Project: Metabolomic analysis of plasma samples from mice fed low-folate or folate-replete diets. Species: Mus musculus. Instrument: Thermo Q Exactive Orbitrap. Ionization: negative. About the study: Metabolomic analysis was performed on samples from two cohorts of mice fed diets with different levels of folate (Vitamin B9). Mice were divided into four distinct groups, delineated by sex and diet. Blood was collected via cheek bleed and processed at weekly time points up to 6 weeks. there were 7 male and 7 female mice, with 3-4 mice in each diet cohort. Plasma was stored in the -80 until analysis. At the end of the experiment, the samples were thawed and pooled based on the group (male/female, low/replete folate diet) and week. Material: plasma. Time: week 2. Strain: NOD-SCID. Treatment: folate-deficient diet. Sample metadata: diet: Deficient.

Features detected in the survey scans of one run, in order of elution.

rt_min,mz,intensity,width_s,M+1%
10.32,400.051,8.6e4,7,-
10.32,160.957,8.0e4,18,-
10.32,220.916,4.7e4,7,-
10.32,253.033,4.6e4,11,-
10.32,465.305,4.0e4,19,-
10.34,238.927,4.1e5,9,-
10.34,374.874,3.7e5,9,22
10.34,203.068,3.4e5,9,9
10.34,297.896,3.3e5,8,10
10.34,185.057,2.9e5,9,-
10.34,210.029,1.9e5,9,-
10.34,190.018,7.9e4,12,-
10.34,163.025,7.5e4,13,-
10.34,470.862,7.4e4,8,-
10.34,261.038,6.9e4,9,-
10.34,180.934,6.5e4,18,-
10.34,228.903,4.6e4,15,-
10.34,198.945,4.6e4,15,-
10.34,277.057,4.0e4,11,-
10.35,332.918,4.3e5,8,-
10.35,392.885,3.4e5,8,19
10.35,139.007,3.1e5,38,-
10.35,410.896,2.7e5,7,20
10.35,296.087,2.2e5,11,12
10.35,298.893,2.0e5,8,-
10.35,112.041,1.8e5,11,-
10.35,122.025,1.6e5,8,-
10.35,133.015,1.2e5,9,-
10.35,254.940,1.2e5,9,-
10.35,488.873,8.7e4,8,-
10.35,333.917,6.8e4,8,-
10.35,164.057,6.5e4,14,-
10.35,141.067,5.7e4,12,-
10.35,318.069,5.3e4,8,-
10.35,272.884,4.9e4,20,-
10.35,191.057,4.5e4,21,-
10.35,258.912,4.5e4,19,-
10.35,334.915,3.8e4,7,-
10.37,166.015,2.7e5,8,-
10.37,357.105,1.1e5,11,-
